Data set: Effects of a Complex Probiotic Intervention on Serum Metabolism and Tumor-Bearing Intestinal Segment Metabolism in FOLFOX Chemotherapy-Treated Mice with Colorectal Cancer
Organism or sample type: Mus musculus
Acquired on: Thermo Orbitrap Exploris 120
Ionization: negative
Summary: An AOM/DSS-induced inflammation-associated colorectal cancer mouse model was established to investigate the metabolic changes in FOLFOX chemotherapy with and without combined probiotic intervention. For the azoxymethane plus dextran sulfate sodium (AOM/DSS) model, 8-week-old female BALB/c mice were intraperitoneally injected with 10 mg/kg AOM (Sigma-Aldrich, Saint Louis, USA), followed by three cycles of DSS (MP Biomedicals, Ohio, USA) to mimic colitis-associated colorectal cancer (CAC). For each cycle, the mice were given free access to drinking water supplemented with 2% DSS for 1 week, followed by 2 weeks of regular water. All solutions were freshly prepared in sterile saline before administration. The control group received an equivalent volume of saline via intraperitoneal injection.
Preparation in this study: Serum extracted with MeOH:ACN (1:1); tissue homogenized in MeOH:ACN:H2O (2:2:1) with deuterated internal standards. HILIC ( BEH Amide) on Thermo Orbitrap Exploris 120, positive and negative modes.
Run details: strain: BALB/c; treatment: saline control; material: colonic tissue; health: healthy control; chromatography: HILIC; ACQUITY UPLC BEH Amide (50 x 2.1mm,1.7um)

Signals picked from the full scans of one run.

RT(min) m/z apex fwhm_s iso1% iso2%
0.60 748.524 5.0e7 5 43 -
0.60 772.525 1.8e7 4 48 -
0.60 774.540 1.2e7 4 49 -
0.60 868.603 9.7e6 4 54 21
0.60 776.555 6.0e6 5 45 -
0.60 866.587 4.3e6 4 49 -
0.60 864.572 3.8e6 5 53 -
0.60 778.571 3.1e6 5 44 -
0.60 770.509 3.0e6 4 52 -
0.60 83.170 2.1e6 5 - -
0.61 722.509 6.2e7 5 46 17
0.61 746.509 4.5e7 4 47 -
0.61 750.540 2.6e7 5 44 18
0.61 840.572 1.8e7 4 49 -
0.61 80.279 3.0e6 4 - -
0.61 720.494 2.6e6 4 46 -
0.61 82.946 2.1e6 3 - -
0.61 736.525 1.9e6 5 48 -
0.62 766.535 2.3e7 5 47 16
0.62 764.519 1.2e7 5 44 -
0.62 555.270 8.2e6 5 32 -
0.62 790.534 7.9e6 4 51 -
0.62 788.519 5.2e6 5 45 -
0.62 844.603 4.9e6 5 47 -
0.62 726.541 3.9e6 5 42 24
0.62 557.286 2.2e6 5 31 -
0.63 818.588 1.1e7 7 45 12
0.63 762.504 1.1e7 5 49 -
0.63 700.525 5.1e6 5 47 19
0.63 531.270 3.9e6 5 34 -
0.64 738.504 1.0e7 5 44 -
0.64 816.572 8.8e6 7 52 -
0.64 509.286 5.2e6 7 27 -
0.64 698.510 2.2e6 5 42 -
0.65 351.216 1.7e7 7 23 -
0.65 742.536 3.7e6 7 38 -
0.65 329.232 3.4e6 5 21 -
0.65 507.270 2.8e6 9 24 -
0.65 913.553 2.0e6 7 59 30
0.66 414.211 8.0e6 5 22 -
0.66 121.029 2.3e6 5 8 -
0.68 87.008 1.5e7 3 - -
0.68 790.559 4.1e6 6 46 -
0.68 792.574 3.6e6 8 47 -
0.68 542.258 1.9e6 5 26 -
0.71 180.033 7.4e6 7 5 4
0.71 142.998 6.8e6 3 - -
0.73 87.008 1.3e8 3 3 1
0.73 278.050 3.5e7 7 9 2
0.73 99.008 9.1e6 4 - -
0.74 190.035 2.2e7 17 6 1
0.74 261.024 1.4e7 9 10 2
0.74 102.019 1.0e7 11 4 -
0.74 147.029 3.7e6 21 - -
0.74 242.175 3.7e6 4 13 -
0.75 253.030 2.2e7 19 7 2
0.75 142.998 8.8e6 3 7 -
0.77 137.986 1.4e7 9 2 4
0.77 381.077 9.1e6 9 14 3
0.77 382.061 2.7e6 14 14 -
0.78 173.008 2.1e7 16 - -
0.78 279.034 2.0e7 10 10 -
0.79 364.050 1.2e7 13 13 3
0.79 99.008 1.1e7 19 - -
0.80 87.008 1.2e8 8 - -
0.80 236.004 1.6e7 21 7 -
0.80 191.019 2.6e6 25 8 -
0.83 129.019 1.2e7 20 5 -
0.83 233.029 6.5e6 19 10 2
0.84 347.024 6.9e6 13 12 4
0.84 111.008 4.6e6 21 5 -
0.84 315.001 4.1e6 14 - -
0.84 112.987 3.9e6 20 6 -
0.84 365.034 3.4e6 12 14 4
0.85 254.014 5.7e7 17 7 2
0.86 197.031 2.2e7 7 7 -
0.86 137.986 1.2e7 9 - -
0.89 391.283 1.2e7 4 25 4
0.89 675.296 3.0e6 13 33 9
0.89 582.326 2.0e6 3 18 -
0.89 565.299 1.9e6 3 33 -
0.92 483.270 1.8e7 16 26 5
0.92 383.242 9.9e6 4 23 3
0.92 276.035 2.5e6 12 - -
0.92 79.957 2.3e6 44 - -
0.98 141.016 4.8e6 16 4 -
0.98 202.071 3.3e6 5 10 -
1.05 226.011 3.9e7 7 6 32
1.05 142.998 1.1e7 5 - -
1.07 185.021 5.3e6 7 6 31
1.07 427.260 3.4e6 9 26 32
1.07 108.901 3.1e6 13 - -
1.07 94.925 2.9e6 3 - -
1.07 110.898 2.0e6 14 - -
1.09 306.056 1.1e7 8 10 2
1.10 279.037 2.8e8 10 10 32
1.10 243.061 5.3e7 10 10 -
1.10 142.998 1.2e7 4 - -
1.18 282.038 9.1e6 10 - -
1.18 367.044 2.4e6 4 13 -
1.19 124.991 5.4e6 5 - -
1.19 419.219 2.8e6 14 28 29
1.20 226.995 1.5e8 9 7 33
1.20 208.985 5.7e7 9 7 32
1.20 142.998 1.9e7 10 6 -
1.20 300.038 4.0e6 6 7 -
1.20 281.053 3.5e6 5 11 32
1.21 171.007 8.0e7 7 6 32
1.21 122.975 1.4e7 9 2 4
1.21 241.011 2.2e6 9 - -
1.23 135.030 2.8e8 7 5 -
1.23 136.028 4.1e6 7 6 -
1.23 181.000 2.0e6 9 8 -
1.25 302.065 2.8e7 6 11 33
1.25 369.226 2.1e6 15 - -
1.27 213.016 7.1e6 9 7 35
1.34 166.017 3.2e7 10 - -
1.34 178.017 1.9e7 10 5 4
1.34 196.028 2.8e6 3 - -
1.35 237.090 1.7e7 3 7 5
1.35 152.002 8.8e6 3 4 5
1.36 92.928 6.1e6 7 - -
1.36 229.047 5.1e6 5 7 33
1.36 108.901 4.3e6 6 - -
1.36 94.925 4.0e6 6 - -
1.36 389.208 3.9e6 3 22 32
1.36 110.898 2.8e6 5 - -
1.36 208.028 2.8e6 11 - -
1.36 181.036 2.4e6 3 - -
1.36 405.203 2.3e6 5 26 32
1.36 353.232 2.3e6 4 22 -
1.36 277.155 1.9e6 3 - -
1.37 122.975 1.4e7 7 - -
1.37 117.055 4.7e6 3 6 -
1.37 202.108 4.5e6 3 11 -
1.38 134.894 6.2e6 15 - -
1.38 306.057 2.4e6 7 12 -
1.38 136.891 2.1e6 14 - -
1.39 514.282 9.3e6 4 28 5
1.39 236.004 4.0e6 15 7 4
1.39 253.030 2.6e6 21 9 -
1.41 146.965 2.0e6 18 - -
1.42 254.014 1.2e7 20 7 2
1.42 103.035 1.2e7 7 - -
1.42 103.039 5.8e6 6 4 -
1.42 167.020 4.0e6 5 5 -
1.42 209.031 2.7e6 5 8 -
1.45 196.047 3.0e6 4 6 -
1.46 220.064 3.2e6 4 11 5
1.46 193.013 2.3e6 5 - -
1.47 157.036 2.4e7 5 4 1
1.47 245.011 1.5e7 5 9 4
1.47 300.038 1.9e6 11 10 -
1.48 237.054 2.0e6 5 9 -
1.49 243.170 5.5e6 5 13 -
1.55 443.255 7.0e6 7 26 30
1.55 87.008 4.3e6 31 3 -
1.56 139.984 1.3e7 5 - -
1.56 470.274 2.1e6 7 25 7
1.58 467.299 9.4e6 9 30 5
1.58 407.278 6.4e6 9 27 4
1.58 102.038 4.6e6 28 - -
1.59 98.024 7.8e7 13 5 -
1.59 183.081 2.6e7 5 10 1
1.59 103.035 2.4e7 25 - -
1.59 223.075 2.2e6 5 8 7
1.65 223.081 3.3e6 5 10 -
1.65 117.055 2.5e6 5 - -
1.65 199.037 2.2e6 4 6 33
1.68 405.263 3.0e6 7 26 -
1.69 190.053 1.6e7 4 7 4
1.69 737.534 9.0e6 7 45 37
1.69 789.610 2.3e6 7 47 9
1.70 764.553 7.7e6 7 48 -
1.71 298.068 2.2e7 11 12 31
1.71 201.025 2.2e6 21 14 17
1.72 761.578 3.0e7 6 46 9
1.72 244.082 7.7e6 10 10 -
1.72 262.092 5.3e6 11 11 -
1.72 759.563 2.6e6 6 44 -
1.72 518.359 2.1e6 5 31 -
1.73 361.123 2.6e6 11 18 -
1.73 492.344 2.3e6 5 30 -
1.73 217.002 2.2e6 20 - -
1.74 283.263 2.9e6 45 - -
1.75 325.087 3.5e7 13 11 2
1.75 141.016 5.3e6 26 - -
1.75 490.328 5.0e6 5 25 -
1.75 564.365 4.5e6 5 30 -
1.75 277.064 4.2e6 5 15 -
1.75 602.344 3.7e6 5 33 23
1.75 199.087 2.2e6 5 12 -
1.77 101.024 1.8e7 8 4 -
1.77 725.396 2.4e6 5 39 -
1.77 541.324 2.3e6 5 25 -
1.78 464.313 3.8e7 5 27 4
1.78 488.312 2.9e6 5 32 -
1.78 654.322 2.3e6 5 36 -
1.78 229.155 2.2e6 7 13 -
1.79 538.349 1.6e7 5 30 5
